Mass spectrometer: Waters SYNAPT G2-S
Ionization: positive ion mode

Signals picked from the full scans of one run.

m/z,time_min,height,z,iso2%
373.8118,16.45,5.5e2,-,-
542.2522,16.45,4.8e2,-,-
309.8518,16.45,4.7e2,-,-
397.7982,16.45,4.4e2,-,-
330.8489,16.45,4.4e2,-,-
412.7629,16.53,1.2e3,-,-
317.8179,16.53,8.2e2,-,-
385.8058,16.53,6.0e2,-,-
355.7998,16.53,5.7e2,-,-
296.8358,16.53,4.3e2,-,-
269.9104,16.53,3.7e2,-,-
395.7932,16.58,5.9e2,-,-
350.8892,16.58,5.1e2,-,-
403.7793,16.58,4.1e2,-,-
483.7924,16.58,3.6e2,-,-
394.7971,16.58,3.5e2,-,-
469.7575,16.58,3.3e2,-,-
484.7245,16.58,3.3e2,-,-
414.2678,16.66,6.8e2,-,-
379.8228,16.66,6.4e2,-,-
357.8076,16.66,5.8e2,-,-
337.8607,16.66,5.6e2,-,-
370.8370,16.66,5.0e2,-,-
318.8599,16.66,4.9e2,-,-
336.8607,16.66,4.4e2,-,-
319.8204,16.66,3.5e2,-,-
439.7578,16.66,3.4e2,-,-
429.7676,16.66,3.1e2,-,-
250.8982,16.72,1.2e3,-,-
308.8691,16.72,8.0e2,-,-
329.8440,16.72,7.5e2,-,-
334.8195,16.72,6.3e2,-,-
396.7930,16.72,6.0e2,-,-
407.7866,16.72,5.8e2,-,-
325.8362,16.72,4.9e2,-,-
340.8395,16.72,4.9e2,-,-
418.7779,16.72,4.8e2,-,-
419.7751,16.72,4.8e2,-,-
453.7844,16.72,4.7e2,-,-
348.8843,16.72,4.6e2,-,-
496.3431,16.72,4.1e2,-,-
489.7417,16.72,4.0e2,-,-
370.8444,16.72,3.5e2,-,-
477.7787,16.72,3.5e2,-,-
379.8277,16.72,2.7e2,-,-
470.7636,16.72,2.3e2,-,-
461.7663,16.72,2.2e2,-,-
324.8345,16.80,5.0e2,-,-
407.8195,16.80,4.9e2,-,-
396.7859,16.80,4.9e2,-,-
295.8702,16.80,4.7e2,-,-
335.8659,16.80,4.2e2,-,-
438.8299,16.80,2.7e2,-,-
281.8629,16.80,1.9e2,-,-
402.8066,16.86,9.9e2,-,-
301.8475,16.86,5.3e2,-,-
311.8356,16.86,5.3e2,-,-
434.7418,16.86,5.0e2,-,-
331.8438,16.86,4.6e2,-,-
305.8639,16.86,3.6e2,-,-
483.7172,16.86,2.8e2,-,-
372.8349,16.86,2.4e2,-,-
309.9371,16.86,2.4e2,-,-
479.7381,16.86,2.3e2,-,-
264.8624,16.86,2.0e2,-,-
405.8487,16.86,1.9e2,-,-
349.8184,16.86,1.8e2,-,-
367.8293,16.91,1.0e3,-,-
401.8001,16.91,7.0e2,-,-
368.8348,16.91,4.6e2,-,-
411.7551,16.91,4.4e2,-,-
447.7736,16.91,4.0e2,-,-
386.8045,16.91,3.6e2,-,-
518.7318,16.91,2.4e2,-,-
421.7773,16.91,2.2e2,-,-
519.7402,16.91,2.1e2,-,-
429.7765,16.91,2.1e2,-,-
399.8004,16.99,7.9e2,-,-
309.8639,16.99,4.8e2,-,-
613.1551,16.99,4.4e2,-,-
347.8516,16.99,4.3e2,-,-
348.8884,16.99,4.1e2,-,-
379.8168,16.99,3.7e2,-,-
425.7899,16.99,3.3e2,-,-
408.8467,16.99,2.6e2,-,-
390.8214,16.99,2.5e2,-,-
369.8312,17.05,1.0e3,-,-
308.8652,17.05,6.0e2,-,-
365.1052,17.05,5.0e2,-,-
364.8205,17.05,4.8e2,-,-
345.8507,17.05,4.3e2,-,-
457.7698,17.05,4.0e2,-,-
408.7933,17.05,2.9e2,-,-
367.8216,17.05,2.7e2,-,-
414.7988,17.05,2.6e2,-,-
484.7604,17.05,2.5e2,-,-
544.7350,17.05,1.9e2,-,-
449.7778,17.05,1.8e2,-,-
664.1685,17.13,4.6e2,-,-
412.8005,17.13,4.0e2,-,-
492.7758,17.13,3.3e2,-,-
140.0686,17.13,2.9e2,-,-
289.8571,17.13,2.8e2,-,-
441.7954,17.13,2.5e2,-,-
468.7529,17.13,2.5e2,-,-
356.8045,17.13,2.5e2,-,-
355.0722,17.13,2.5e2,-,-
308.8555,17.13,2.1e2,-,-
550.7084,17.13,1.7e2,-,-
407.8241,17.19,8.7e2,-,-
401.8053,17.19,5.1e2,-,-
301.8448,17.19,5.0e2,-,-
324.8312,17.19,4.6e2,-,-
394.7912,17.19,4.5e2,-,-
453.7876,17.19,4.0e2,-,-
397.7928,17.19,3.9e2,-,-
262.8566,17.19,3.3e2,-,-
445.8040,17.19,2.5e2,-,-
454.7915,17.19,2.2e2,-,-
339.8286,17.22,6.9e2,-,-
397.8293,17.22,3.2e2,-,-
269.8725,17.22,2.8e2,-,-
466.7489,17.22,2.5e2,-,-
424.8948,17.22,2.3e2,-,-
441.7856,17.22,2.1e2,-,-
286.9216,17.22,1.8e2,-,-
347.8475,17.30,4.5e2,-,-
417.7793,17.30,3.2e2,-,-
474.7721,17.30,3.1e2,-,-
376.8559,17.30,2.9e2,-,-
467.8165,17.30,2.8e2,-,-
447.8087,17.30,2.4e2,-,-
399.7954,17.36,6.1e2,-,-
402.8127,17.36,5.0e2,-,-
428.0363,17.36,4.4e2,-,-
464.7788,17.36,4.1e2,-,-
373.8157,17.36,3.8e2,-,-
391.8110,17.36,2.8e2,-,-
602.7233,17.36,2.8e2,-,-
507.7520,17.36,2.8e2,-,-
325.8420,17.36,2.0e2,-,-
339.8371,17.44,6.7e2,-,-
329.8468,17.44,5.3e2,-,-
363.8569,17.44,4.3e2,-,-
295.8374,17.44,3.9e2,-,-
417.7731,17.44,2.3e2,-,-
380.8294,17.44,2.2e2,-,-
507.7799,17.44,2.2e2,-,-
393.8187,17.44,1.9e2,-,-
296.8990,17.44,1.9e2,-,-
538.2813,17.44,1.8e2,-,-
416.7715,17.44,1.6e2,-,-
469.7890,17.50,5.4e2,-,-
424.7923,17.50,4.3e2,-,-
484.1174,17.50,3.3e2,-,-
467.7933,17.50,2.9e2,-,-
386.8096,17.50,2.8e2,-,-
314.8761,17.50,2.8e2,-,-
361.8175,17.50,2.4e2,-,-
336.8655,17.50,2.3e2,-,-
546.7319,17.50,2.0e2,-,-
434.7744,17.58,3.1e2,-,-
151.9228,17.58,2.0e2,-,-
511.7539,17.58,1.6e2,-,-
301.8458,17.63,5.5e2,-,-
437.8184,17.63,4.9e2,-,-
319.8500,17.63,3.2e2,-,-
363.8157,17.63,2.8e2,-,-
318.8627,17.63,2.5e2,-,-
454.7863,17.63,2.0e2,-,-
483.7965,17.63,1.9e2,-,-
335.8520,17.63,1.5e2,-,-
402.8073,17.69,6.2e2,-,-
394.7872,17.69,2.7e2,-,-
309.8505,17.69,2.2e2,-,-
390.8228,17.69,2.1e2,-,-
455.7731,17.69,1.8e2,-,-
520.3355,17.69,1.8e2,-,-
239.8781,17.69,1.5e2,-,-
297.8371,17.77,2.8e2,-,-
408.8530,17.77,2.4e2,-,-
347.8437,17.77,2.0e2,-,-
418.8778,17.77,1.9e2,-,-
468.7924,17.77,1.8e2,-,-
369.8271,17.83,7.3e2,-,-
348.8829,17.83,4.1e2,-,-
408.7844,17.83,3.1e2,-,-
430.9103,17.83,2.7e2,-,-
463.7744,17.83,2.2e2,-,-
408.8178,17.83,2.1e2,-,-
401.7729,17.83,2.1e2,-,-
371.8071,17.83,1.8e2,-,-
409.8062,17.83,1.7e2,-,-
308.8650,17.90,5.5e2,-,-
318.8552,17.90,5.5e2,-,-
399.7949,17.90,4.9e2,-,-
341.8380,17.90,3.6e2,-,-
397.8026,17.90,2.5e2,-,-
352.8308,17.90,2.4e2,-,-
362.8171,17.90,2.4e2,-,-
322.8334,17.90,1.7e2,-,-
402.8196,17.90,1.4e2,-,-
461.7686,17.95,4.4e2,-,-
375.8462,17.95,3.6e2,-,-
379.7902,17.95,3.4e2,-,-
480.2778,17.95,2.3e2,-,-
552.7459,18.01,4.4e2,-,-
664.1612,18.01,4.2e2,1,-
367.8387,18.01,3.6e2,-,-
348.0748,18.01,3.5e2,-,-
309.8577,18.01,2.8e2,-,-
475.8073,18.01,2.8e2,-,-
356.8045,18.01,2.5e2,-,-
379.8154,18.01,2.5e2,-,-
417.7824,18.01,2.4e2,-,-
474.7675,18.01,2.3e2,-,-
421.7779,18.01,2.1e2,-,-
546.7389,18.01,1.9e2,-,-
304.8930,18.01,1.7e2,-,-
499.7903,18.01,1.5e2,-,-
396.7894,18.07,4.7e2,-,-
403.8093,18.07,3.9e2,-,-
350.8958,18.07,3.4e2,-,-
457.7663,18.07,2.9e2,-,-
328.8823,18.07,2.8e2,-,-
537.7788,18.07,2.1e2,-,-
289.8570,18.07,2.1e2,-,-
491.7752,18.07,2.0e2,-,-
426.7974,18.07,2.0e2,-,-
467.7950,18.07,1.7e2,-,-
457.7939,18.07,1.7e2,-,-
459.7648,18.07,1.5e2,-,-
414.2699,18.13,6.0e2,-,-
295.8710,18.13,3.8e2,-,-
267.8763,18.13,3.2e2,-,-
477.7747,18.13,2.6e2,-,-
370.0528,18.13,2.6e2,-,-
468.7553,18.13,2.5e2,-,-
413.7965,18.13,2.5e2,-,-
467.8150,18.13,2.3e2,-,-
408.7933,18.13,2.2e2,-,-
439.7987,18.13,2.1e2,-,-
337.8544,18.13,2.0e2,-,-
423.7934,18.13,1.5e2,-,-
392.8201,18.16,5.3e2,-,-
384.8041,18.16,2.6e2,-,-
613.1638,18.16,2.2e2,-,-
425.7959,18.16,2.1e2,-,-
381.8164,18.16,1.9e2,-,-
316.8658,18.16,1.5e2,-,-
365.1021,18.24,4.0e2,-,-
439.7902,18.24,3.6e2,-,-
441.7872,18.24,3.1e2,-,-
418.7709,18.24,2.7e2,-,-
432.7779,18.24,2.2e2,-,-
441.2962,18.24,2.1e2,-,-
391.8094,18.24,2.1e2,-,-
415.8015,18.24,1.8e2,-,-
475.7799,18.24,1.5e2,-,-
552.7507,18.29,3.4e2,-,-
375.8518,18.29,2.9e2,-,-
462.7753,18.29,2.3e2,-,-
462.2688,18.29,2.2e2,-,-
602.7347,18.29,1.7e2,-,-
315.8572,18.29,1.7e2,-,-
319.8537,18.35,3.6e2,-,-
387.8313,18.35,2.7e2,-,-
457.8023,18.35,1.9e2,-,-
442.7626,18.35,1.2e2,-,-
348.8849,18.41,2.7e2,-,-
487.7605,18.41,2.0e2,-,-
412.7600,18.46,2.5e2,-,-
347.8207,18.46,2.4e2,-,-
309.8525,18.46,1.9e2,-,-
499.7557,18.46,1.4e2,-,-
331.8441,18.54,5.1e2,-,-
311.8374,18.54,4.3e2,-,-
424.7872,18.54,3.2e2,-,-
474.7733,18.54,2.1e2,-,-
358.8412,18.54,1.6e2,-,-
347.8549,18.60,4.5e2,-,-
371.8072,18.60,3.2e2,-,-
469.7957,18.60,3.1e2,-,-
269.9125,18.60,2.5e2,-,-
429.7643,18.60,1.9e2,-,-
454.8251,18.60,1.3e2,-,-
309.8677,18.67,5.4e2,-,-
402.8100,18.67,5.2e2,-,-
324.8286,18.67,3.2e2,-,-
386.8445,18.67,2.7e2,-,-
480.9443,18.67,2.2e2,-,-
258.8844,18.67,2.1e2,-,-
499.7869,18.67,1.5e2,-,-
309.8637,18.73,5.2e2,-,-
389.8120,18.73,4.9e2,-,-
435.7824,18.73,3.9e2,-,-
457.7713,18.73,3.2e2,-,-
370.0499,18.73,1.9e2,-,-
496.3384,18.73,1.7e2,-,-
557.7177,18.73,1.4e2,-,-
387.8337,18.73,1.3e2,-,-
329.8480,18.78,4.9e2,-,-
441.3000,18.78,3.1e2,-,-
399.8072,18.78,2.7e2,-,-
479.7438,18.78,2.3e2,-,-
268.9077,18.82,1.1e3,-,-
450.0167,18.82,1.4e2,-,-
334.8248,18.87,4.1e2,-,-
336.8591,18.87,3.5e2,-,-
538.2761,18.87,3.1e2,-,-
318.8606,18.87,3.0e2,-,-
552.7415,18.87,2.8e2,-,-
323.8315,18.87,2.4e2,-,-
305.8612,18.87,2.0e2,-,-
314.8480,18.87,1.9e2,-,-
275.8915,18.87,1.4e2,-,-
365.1067,18.91,5.1e2,-,-
470.8012,18.91,2.6e2,-,-
417.7789,18.91,2.5e2,-,-
408.7895,18.91,2.4e2,-,-
266.9147,18.91,2.2e2,-,-
390.8133,18.91,1.2e2,-,-
412.7953,18.97,3.4e2,-,-
554.7442,18.97,3.1e2,-,-
507.7816,18.97,3.0e2,-,-
357.8480,18.97,2.9e2,-,-
373.8163,18.97,2.2e2,-,-
251.9040,18.97,2.2e2,-,-
389.7814,18.97,1.8e2,-,-
444.7764,18.97,1.6e2,-,-
234.9005,18.97,1.4e2,-,-
529.7338,18.97,1.3e2,-,-
414.2629,19.02,4.9e2,-,-
357.8080,19.02,2.3e2,-,-
340.8074,19.02,2.3e2,-,-
296.9089,19.02,2.1e2,-,-
363.8167,19.02,2.0e2,-,-
270.9793,19.02,1.8e2,-,-
400.8000,19.02,1.6e2,-,-
295.1945,19.02,1.5e2,-,-
308.8683,19.08,4.7e2,-,-
330.8444,19.08,3.7e2,-,-
368.8351,19.08,2.7e2,-,-
407.7849,19.08,2.5e2,-,-
321.8828,19.08,2.1e2,-,-
310.8648,19.08,2.0e2,-,-
518.7313,19.08,1.7e2,-,-
353.8323,19.08,1.1e2,-,-
414.2690,19.15,7.0e2,-,-
350.8932,19.15,5.6e2,-,-
262.8617,19.15,4.8e2,-,-
301.8459,19.15,4.7e2,-,-
270.9066,19.15,2.9e2,-,-
319.8511,19.15,2.2e2,-,-
556.7184,19.15,2.2e2,-,-
484.1133,19.15,1.5e2,-,-
401.8035,19.20,5.3e2,-,-
331.8428,19.20,3.1e2,-,-
387.8035,19.20,2.7e2,-,-
325.8648,19.20,1.4e2,-,-
282.9043,19.24,4.4e2,-,-
363.8629,19.24,4.0e2,-,-
412.7608,19.24,3.0e2,-,-
317.8174,19.24,2.6e2,-,-
217.8602,19.24,2.4e2,-,-
439.7975,19.24,2.3e2,-,-
354.8707,19.24,2.3e2,-,-
419.7873,19.24,2.1e2,-,-
376.8441,19.24,2.1e2,-,-
302.8549,19.24,2.0e2,-,-
309.8498,19.24,1.9e2,-,-
464.7446,19.24,1.8e2,-,-
392.8181,19.32,4.3e2,-,-
328.8751,19.32,3.8e2,-,-
552.7488,19.32,3.5e2,-,-
375.8471,19.32,3.0e2,-,-
379.7884,19.32,2.9e2,-,-
389.8074,19.32,2.8e2,-,-
355.8024,19.32,2.5e2,-,-
417.8066,19.32,2.5e2,-,-
262.9221,19.32,2.3e2,-,-
333.8380,19.32,1.1e2,-,-
360.8819,19.38,5.2e2,-,-
309.8645,19.38,3.9e2,-,-
301.8408,19.38,3.0e2,-,-
325.8328,19.38,2.8e2,-,-
475.8049,19.38,2.1e2,-,-
405.8518,19.38,1.9e2,-,-
446.7680,19.38,1.8e2,-,-
350.8892,19.45,5.0e2,-,-
392.8077,19.45,3.9e2,-,-
407.7890,19.45,3.6e2,-,-
377.8522,19.45,2.7e2,-,-
429.7697,19.45,2.6e2,-,-
370.0504,19.45,2.6e2,-,-
464.7750,19.45,2.5e2,-,-
455.7947,19.45,2.2e2,-,-
450.0150,19.45,2.2e2,-,-
258.8842,19.45,2.0e2,-,-
489.7406,19.45,2.0e2,-,-
